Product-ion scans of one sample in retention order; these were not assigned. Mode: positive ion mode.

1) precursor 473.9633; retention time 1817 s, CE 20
473.956 : 100

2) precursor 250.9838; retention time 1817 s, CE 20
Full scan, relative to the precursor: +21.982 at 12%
196.966 : 51
223.976 : 100
241.987 : 85

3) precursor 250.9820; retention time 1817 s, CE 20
196.965 : 59
223.976 : 100
241.987 : 82

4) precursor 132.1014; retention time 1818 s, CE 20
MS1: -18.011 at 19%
86.096 : 100

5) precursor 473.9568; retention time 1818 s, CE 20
473.957 : 100

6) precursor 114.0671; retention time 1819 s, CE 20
70.065 : 100

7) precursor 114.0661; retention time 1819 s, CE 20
70.067 : 100
114.067 : 82

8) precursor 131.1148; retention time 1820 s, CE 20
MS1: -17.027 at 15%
73.065 : 57
86.096 : 100

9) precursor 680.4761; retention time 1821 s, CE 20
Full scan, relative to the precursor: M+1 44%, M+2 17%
607.391 : 28
663.457 : 100
664.458 : 56
665.464 : 21

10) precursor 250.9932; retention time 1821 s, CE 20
196.965 : 80
223.975 : 100
241.986 : 96

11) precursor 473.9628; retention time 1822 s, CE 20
473.960 : 100

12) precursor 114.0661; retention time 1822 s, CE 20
70.065 : 72
114.066 : 100

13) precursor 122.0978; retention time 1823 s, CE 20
122.095 : 100

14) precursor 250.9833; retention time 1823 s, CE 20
196.965 : 35
223.977 : 76
241.987 : 100
250.986 : 59

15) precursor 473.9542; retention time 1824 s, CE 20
464.955 : 92
473.957 : 100

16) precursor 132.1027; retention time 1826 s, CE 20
86.096 : 100

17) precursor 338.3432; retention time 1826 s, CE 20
90.055 : 100

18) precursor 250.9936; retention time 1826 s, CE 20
196.966 : 51
223.976 : 67
241.988 : 100

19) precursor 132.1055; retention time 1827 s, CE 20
86.097 : 100

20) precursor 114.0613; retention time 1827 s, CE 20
70.065 : 100

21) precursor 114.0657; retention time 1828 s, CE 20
70.065 : 82
114.066 : 100

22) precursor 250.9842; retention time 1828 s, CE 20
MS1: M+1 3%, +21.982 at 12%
196.964 : 35
223.976 : 100
241.987 : 70
250.987 : 35

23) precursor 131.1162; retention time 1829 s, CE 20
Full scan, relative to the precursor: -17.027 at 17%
86.097 : 100

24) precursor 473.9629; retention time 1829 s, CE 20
464.957 : 74
473.958 : 100

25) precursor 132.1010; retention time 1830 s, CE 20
86.096 : 100

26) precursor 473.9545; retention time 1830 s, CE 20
464.955 : 70
473.954 : 100

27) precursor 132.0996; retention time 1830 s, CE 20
73.065 : 31
86.096 : 100

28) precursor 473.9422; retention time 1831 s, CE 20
464.954 : 100

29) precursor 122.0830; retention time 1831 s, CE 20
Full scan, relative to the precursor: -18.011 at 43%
122.096 : 100

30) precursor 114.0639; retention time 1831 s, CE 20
70.064 : 75
114.066 : 100

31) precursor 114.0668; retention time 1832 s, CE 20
70.066 : 100
114.066 : 91

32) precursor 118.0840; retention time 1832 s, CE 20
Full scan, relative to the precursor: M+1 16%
72.081 : 100

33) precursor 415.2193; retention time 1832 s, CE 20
119.086 : 100

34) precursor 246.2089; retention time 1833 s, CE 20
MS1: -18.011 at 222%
246.207 : 100

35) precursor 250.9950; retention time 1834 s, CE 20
196.967 : 61
223.978 : 100
241.987 : 89

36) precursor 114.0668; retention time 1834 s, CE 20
70.065 : 100
114.066 : 72

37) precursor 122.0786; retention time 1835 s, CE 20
122.097 : 100

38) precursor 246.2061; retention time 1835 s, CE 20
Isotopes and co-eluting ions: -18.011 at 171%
246.205 : 100

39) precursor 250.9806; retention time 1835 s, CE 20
196.965 : 55
223.976 : 100
241.987 : 86

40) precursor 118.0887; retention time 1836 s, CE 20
72.081 : 100

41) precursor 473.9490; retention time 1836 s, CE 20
464.953 : 100

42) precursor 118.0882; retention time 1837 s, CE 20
72.081 : 100

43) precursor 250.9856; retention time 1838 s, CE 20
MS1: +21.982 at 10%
196.966 : 76
223.976 : 100
241.987 : 76
250.987 : 40

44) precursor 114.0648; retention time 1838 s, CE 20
70.065 : 51
114.066 : 100

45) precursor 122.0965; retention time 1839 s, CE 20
122.098 : 100

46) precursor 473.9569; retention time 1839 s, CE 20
464.956 : 58
473.960 : 100

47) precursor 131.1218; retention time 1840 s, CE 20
86.097 : 100
89.071 : 31

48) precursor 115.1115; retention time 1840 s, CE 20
70.065 : 50
72.081 : 100

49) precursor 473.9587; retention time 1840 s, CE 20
473.955 : 100

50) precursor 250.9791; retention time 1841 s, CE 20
196.965 : 71
223.976 : 100
241.987 : 98

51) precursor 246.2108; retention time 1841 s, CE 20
246.205 : 100

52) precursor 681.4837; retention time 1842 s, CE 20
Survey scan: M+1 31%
607.392 : 15
663.454 : 100
664.458 : 53

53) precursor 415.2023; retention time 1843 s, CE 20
119.085 : 100

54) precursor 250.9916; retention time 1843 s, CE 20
196.965 : 52
223.975 : 100
241.987 : 70
250.989 : 52

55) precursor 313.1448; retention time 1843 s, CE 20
91.054 : 100

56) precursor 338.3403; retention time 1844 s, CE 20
90.055 : 100
338.343 : 94

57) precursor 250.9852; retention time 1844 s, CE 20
196.966 : 56
223.975 : 100
241.987 : 80
250.987 : 43

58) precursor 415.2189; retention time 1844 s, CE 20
119.086 : 100

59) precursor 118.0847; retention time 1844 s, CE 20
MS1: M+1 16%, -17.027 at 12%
72.081 : 100

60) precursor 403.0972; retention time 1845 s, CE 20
403.094 : 100

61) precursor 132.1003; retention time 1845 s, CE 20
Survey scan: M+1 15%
86.096 : 100

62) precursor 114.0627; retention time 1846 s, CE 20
70.065 : 100

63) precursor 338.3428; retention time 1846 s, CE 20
90.055 : 100

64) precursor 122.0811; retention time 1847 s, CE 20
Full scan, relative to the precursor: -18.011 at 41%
122.097 : 100

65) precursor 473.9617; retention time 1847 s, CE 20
464.955 : 100
473.956 : 100

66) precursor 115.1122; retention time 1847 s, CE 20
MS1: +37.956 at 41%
70.065 : 55
72.081 : 100

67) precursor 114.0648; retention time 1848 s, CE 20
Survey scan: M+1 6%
70.066 : 63
114.066 : 100

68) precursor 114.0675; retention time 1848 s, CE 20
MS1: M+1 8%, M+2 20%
114.066 : 100

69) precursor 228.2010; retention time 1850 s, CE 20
67.054 : 31
81.070 : 47
95.086 : 100
109.101 : 55

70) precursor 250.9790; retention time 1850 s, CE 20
196.964 : 54
223.975 : 100
241.987 : 75

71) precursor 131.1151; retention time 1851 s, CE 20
84.080 : 26
86.097 : 100

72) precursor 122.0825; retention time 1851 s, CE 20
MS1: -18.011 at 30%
122.097 : 100

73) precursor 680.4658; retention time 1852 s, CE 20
607.396 : 23
663.454 : 100
664.457 : 46
665.467 : 12

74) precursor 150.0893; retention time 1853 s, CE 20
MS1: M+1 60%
150.092 : 100

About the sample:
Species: Homo sapiens
MS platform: Bruker Impact II QqTOF
Clinical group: compensated NAFLD-related cirrhosis
Method: HILIC; SeQuant ZIC-pHILIC Column; Bruker Impact II QqTOF
Material: serum
Sample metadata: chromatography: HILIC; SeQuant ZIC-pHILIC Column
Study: Cirrhosis-related metabolomics study
Accession: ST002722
